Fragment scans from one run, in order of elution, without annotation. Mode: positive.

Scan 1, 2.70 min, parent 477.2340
477.233:100 439.163:7 431.098:11 373.126:9 350.149:14 343.083:10 327.211:14 277.202:6 265.083:8 239.126:13 235.080:7 215.057:9 211.104:9 193.050:10 157.198:6

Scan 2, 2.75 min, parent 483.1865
483.188:100 481.252:10 481.138:4 464.116:6 464.028:3 463.174:6 461.989:4 452.384:9 451.169:4 406.092:6 401.106:9 398.165:6 395.096:11 394.162:6 366.208:7 355.056:6 329.064:10 323.148:8 320.226:4 316.117:6 315.051:6 300.105:8 297.151:8 290.187:7 259.997:9 253.090:7 248.087:5 239.072:8 204.130:5 193.086:8 160.068:7 137.059:14 115.039:10

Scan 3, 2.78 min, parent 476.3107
476.305:60 461.280:11 461.209:8 459.276:100 441.256:8 421.777:7 415.234:9 393.045:9 381.925:10 372.228:8 371.149:11 356.017:11 349.130:7 330.956:7 307.192:10 291.941:15 265.159:9 259.078:11 253.138:7 249.083:8 248.079:6 245.119:10 223.153:10 209.111:12 197.962:6 191.104:14 177.110:10 133.084:15 133.054:12 117.092:15

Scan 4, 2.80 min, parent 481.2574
481.261:100 479.309:7 479.198:5 478.907:7 478.230:6 446.161:6 433.164:3 418.829:9 390.246:7 359.232:8 336.905:7 331.342:2 315.124:14 297.161:7 297.118:9 271.094:9 234.926:5 184.070:8 181.049:11 137.059:26

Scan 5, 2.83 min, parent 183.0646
183.067:100 177.981:44 167.164:24 159.968:15 155.071:33 140.051:14 137.972:11 123.045:54 119.094:9 97.974:21 95.051:32

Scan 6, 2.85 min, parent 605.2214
605.213:100 571.267:7 558.242:21 441.139:6 401.152:8 394.070:17 390.038:10 387.160:10 373.127:12 367.168:8 341.100:7 337.131:10 330.969:12 330.022:22 326.170:13 323.147:13 298.102:3 286.111:10 285.137:11 267.157:31 260.174:20 254.094:17 250.109:19 247.092:9 234.987:10 222.081:13 212.056:8

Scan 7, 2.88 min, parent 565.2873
565.286:100 563.289:7 563.201:12 528.954:8 526.870:8 487.178:7 430.028:11 424.488:13 405.129:8 392.014:10 351.096:8 339.101:9 319.959:10 315.124:8 311.113:13 309.129:11 308.992:10 304.294:11 296.167:11 293.190:6 292.190:5 251.128:6 241.928:9 219.099:8 201.032:11 181.041:3

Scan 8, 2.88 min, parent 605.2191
605.213:100 546.197:10 543.299:7 426.106:11 364.178:8 325.075:13 287.055:24 279.045:8 272.057:15 269.139:19 267.118:17 267.099:13 261.066:14 251.114:10 250.106:15 249.108:24 245.025:13 237.103:12 227.125:12 158.995:9 154.074:12

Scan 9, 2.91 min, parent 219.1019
219.098:100 201.095:43 189.090:24 187.073:15 183.124:13 181.070:16 176.082:15 174.071:16 173.062:18 159.075:29 157.061:16 91.054:10

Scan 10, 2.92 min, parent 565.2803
565.284:100 563.174:5 563.131:11 480.468:3 445.257:2 398.997:2 373.127:3 368.908:1 366.081:2 361.046:3 351.136:3 349.167:1 342.886:3 342.244:2 342.142:2 323.149:4 321.137:2 309.186:3 297.163:2 286.118:2 283.151:1 279.028:3 267.047:2 265.129:2 253.051:1 219.121:1 187.127:1

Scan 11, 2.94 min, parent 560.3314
560.328:31 545.330:9 544.309:9 543.312:41 517.998:14 507.173:10 493.069:7 380.283:5 365.098:5 359.940:9 343.106:20 325.096:9 322.210:16 283.148:7 265.145:16 265.104:7 243.127:13 243.061:7 213.117:12 200.059:26 199.069:11 197.083:12 182.059:14 181.048:100 177.110:12 173.077:16 170.998:15

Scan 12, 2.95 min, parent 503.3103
503.311:80 501.189:12 480.058:8 436.025:11 417.136:15 389.093:18 344.137:14 343.106:13 327.045:24 265.157:20 224.056:15 222.134:18 221.137:14 210.048:11 181.049:22 178.117:18 177.109:32 140.078:4 133.088:100 90.066:21 89.058:19

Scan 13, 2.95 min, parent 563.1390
563.142:100 561.256:16 547.118:14 544.308:11 543.304:27 513.172:10 490.044:15 472.297:15 384.031:16 381.019:6 379.172:12 374.078:6 365.087:33 353.097:4 349.080:15 337.110:11 327.138:12 326.139:12 324.993:14 323.151:11 321.134:25 308.152:6 291.125:13 281.126:5 268.163:14 247.925:9 246.089:9 239.094:17 236.104:12 228.153:11 220.033:17 207.067:17 194.045:28

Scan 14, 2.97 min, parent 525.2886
525.286:100 523.217:2 506.196:7 505.151:5 487.144:5 429.023:6 409.064:9 375.177:3 375.151:3 371.141:4 371.116:7 361.139:10 349.223:7 347.166:7 331.110:5 325.156:3 313.091:21 309.157:7 307.147:7 295.088:6 281.130:9 279.116:9 267.153:14 232.984:6 219.103:43 199.060:9 194.086:6 193.085:6 182.050:5 181.048:14 179.072:7 169.050:10 163.040:4 151.040:8 137.029:6 135.041:7

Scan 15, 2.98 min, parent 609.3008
609.308:100 607.231:2 606.363:4 590.333:5 589.100:6 559.042:6 548.361:5 545.152:6 489.055:7 462.087:7 452.063:6 426.750:7 387.116:7 371.148:4 351.090:9 346.137:8 345.008:7 326.166:2 325.980:5 307.150:8 305.167:12 291.080:8 279.008:4 265.114:8 257.054:9 239.132:4 219.096:6 140.061:9

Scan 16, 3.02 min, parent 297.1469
297.145:51 295.297:11 295.164:36 295.125:9 281.133:9 280.142:19 279.139:100 275.260:8 275.061:7 274.925:8 272.013:9 262.079:15 258.253:7 257.247:10 251.106:7 245.099:8 244.120:8 240.100:13 237.094:33 236.090:10 233.094:9 231.024:13 225.089:11 223.112:20 223.075:21 211.072:15 209.149:8 209.101:9 199.072:10 195.080:13 181.100:13 180.109:7 180.068:13 170.104:14 165.136:12 152.039:12

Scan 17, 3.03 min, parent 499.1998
497.249:24 465.208:20 461.173:28 443.168:16 437.042:8 400.982:19 383.194:14 344.108:12 343.093:75 304.945:17 301.111:39 291.032:15 281.142:22 280.141:18 267.118:24 255.075:22 243.994:8 243.040:23 207.099:24 182.054:21 181.224:5 181.048:100

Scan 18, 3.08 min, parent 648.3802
648.374:100 631.364:17 631.339:18 586.106:9 575.124:7 567.197:6 561.342:7 525.299:7 520.152:7 507.104:7 505.134:10 490.173:11 425.049:7 419.243:6 415.203:7 391.163:8 361.172:8 355.977:8 349.214:11 343.108:8 331.107:7 298.125:10 287.163:12 268.153:7 267.161:7 245.119:7 243.120:20 225.076:9 210.084:12 199.091:7 195.126:9 193.088:12 177.116:14 133.083:7 123.044:13 97.033:13

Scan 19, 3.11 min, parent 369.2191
367.212:89 367.109:32 366.051:41 353.102:69 351.220:32 349.176:76 341.061:59 340.102:59 329.943:24 327.333:69 311.141:28 247.920:89 199.962:69 105.067:100

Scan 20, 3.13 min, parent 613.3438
613.346:100 610.390:10 553.096:14 537.123:10 531.984:14 435.165:11 431.126:12 378.930:8 373.235:8 371.174:11 369.230:7 369.186:9 367.171:12 365.137:7 361.056:9 344.124:5 332.997:8 313.068:16 299.051:10 295.136:7 266.178:9 228.166:11 195.096:14 175.994:9 135.088:8

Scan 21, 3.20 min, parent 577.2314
575.161:38 560.294:70 556.244:38 555.005:63 543.106:71 539.018:37 510.050:56 476.330:52 457.052:40 434.932:59 427.223:41 423.984:57 401.159:68 397.027:43 372.139:40 365.089:71 348.142:70 325.811:68 321.122:100 319.094:54 299.927:81 293.146:62 287.124:90 284.091:21 283.147:75 275.051:76 271.197:75 248.068:65 245.040:84 209.149:83 193.960:75 97.077:51

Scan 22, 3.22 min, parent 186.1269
186.130:100 181.125:69 168.136:5 164.116:54 163.111:65 162.098:15 127.090:43 95.083:14

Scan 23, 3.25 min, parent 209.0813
209.078:100 191.068:16 181.080:9 177.054:18 167.992:8 167.034:7 162.054:5 162.027:9 153.056:8 150.063:11 145.041:9 135.089:12 117.030:6 109.099:11

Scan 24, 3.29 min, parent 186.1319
186.130:100 182.126:16 181.125:26 170.070:15 164.124:15 163.115:91 153.011:12 145.106:37 127.095:18

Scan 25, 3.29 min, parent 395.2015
393.239:48 393.203:51 393.183:48 377.257:17 359.211:100 331.210:29 331.176:40 329.179:48 301.092:61 291.109:57 269.168:63 266.175:31 257.842:21 257.305:21 251.071:81 228.168:47 214.061:82 213.083:46 195.124:63 195.073:76 162.075:57 133.083:15 130.098:55 107.051:60

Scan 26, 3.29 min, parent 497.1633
497.158:100 495.249:18 495.093:8 490.282:34 481.134:13 479.239:17 477.218:14 462.140:13 453.105:21 451.154:17 416.205:9 396.109:17 395.233:17 372.061:15 371.146:16 355.103:21 351.181:15 348.085:23 307.145:9 300.100:22 283.062:8 273.099:28 263.131:28 255.093:10 250.132:9 228.044:19 221.038:21 213.083:18 197.077:22 193.063:28 193.047:26 183.119:22 169.049:18 168.064:21 167.068:20 137.129:17

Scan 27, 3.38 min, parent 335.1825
335.182:100 333.298:5 331.117:11 307.906:14 286.172:14 284.055:18 283.146:16 238.958:4 191.113:19

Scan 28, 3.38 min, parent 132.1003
132.102:100 113.964:17 113.057:19 104.008:12 86.094:12

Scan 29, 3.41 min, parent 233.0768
233.076:100 217.107:16 217.069:12 215.130:15 205.038:9 148.113:17 86.097:10

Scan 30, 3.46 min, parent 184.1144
184.114:100 179.113:31 178.987:5 177.983:12 166.056:5 163.117:8 161.099:72 141.957:6 139.081:5 131.972:4 124.033:3 99.065:7 97.967:6 95.010:6 81.070:5 77.005:9

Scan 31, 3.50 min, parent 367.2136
365.230:28 365.193:95 362.876:20 354.107:19 351.190:21 350.191:14 331.175:9 329.051:42 320.058:26 317.204:32 309.172:62 303.863:26 252.129:25 251.121:100 245.066:36 244.126:26 233.112:21 211.139:28 208.107:21 196.828:31 192.007:21 181.052:23 167.105:22 163.081:23 161.098:42 107.083:26

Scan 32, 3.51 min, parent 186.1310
186.132:100 181.971:4 181.126:37 179.107:7 167.139:7 164.114:9 163.114:64 145.931:6 145.114:9 135.086:5 128.092:5 127.093:13 117.975:7 116.000:6

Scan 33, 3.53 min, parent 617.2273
615.275:43 615.206:31 615.048:40 600.208:64 591.140:34 579.330:76 525.822:34 518.085:49 508.309:49 502.906:44 497.277:60 487.244:46 420.135:43 418.161:67 417.121:66 391.215:86 389.191:57 379.198:87 375.113:54 371.118:31 351.966:69 341.995:57 335.204:67 331.952:100 331.179:60 314.124:100 310.008:81 309.171:16 308.097:53 304.149:61 268.990:57 260.101:71 239.074:39 227.926:49 189.093:43 119.070:60

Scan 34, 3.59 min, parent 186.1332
186.132:100 181.127:43 164.115:38 163.114:88 161.969:10 145.106:35 133.103:14 128.097:10 127.096:31 107.046:7 90.041:9 79.022:8

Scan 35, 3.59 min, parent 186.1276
186.131:81 182.136:7 181.123:31 181.095:6 173.121:3 169.086:6 164.118:9 163.949:6 163.114:100 145.104:25 127.096:5 123.037:6 102.056:5 75.027:8

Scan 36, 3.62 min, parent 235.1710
231.057:13 219.103:23 217.172:16 211.961:17 159.079:19 131.995:19 86.095:100

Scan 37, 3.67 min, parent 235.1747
235.178:100 227.103:5 225.075:6 208.048:5 197.085:9 169.029:3 107.088:5 86.096:24

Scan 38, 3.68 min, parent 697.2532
697.250:100 695.228:13 694.463:16 694.298:13 693.351:22 690.557:8 595.166:12 589.973:6 572.893:23 571.070:34 528.290:11 514.724:19 508.403:5 498.961:13 492.124:17 440.086:28 375.207:17 373.968:17 367.210:17 365.190:21 355.174:18 353.080:24 351.212:28 331.136:18 317.098:22 286.090:19 285.114:26 260.093:21 259.150:12 251.103:13 245.162:21 233.077:26 225.110:15 183.075:17 161.050:14

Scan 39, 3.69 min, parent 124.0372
124.037:100 113.965:70

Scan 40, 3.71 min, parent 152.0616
152.060:100 147.027:5

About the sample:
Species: Homo sapiens
MS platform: maXis
Preparation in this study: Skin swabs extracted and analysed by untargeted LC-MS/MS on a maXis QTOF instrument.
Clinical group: healthy
Material: skin swab
Title: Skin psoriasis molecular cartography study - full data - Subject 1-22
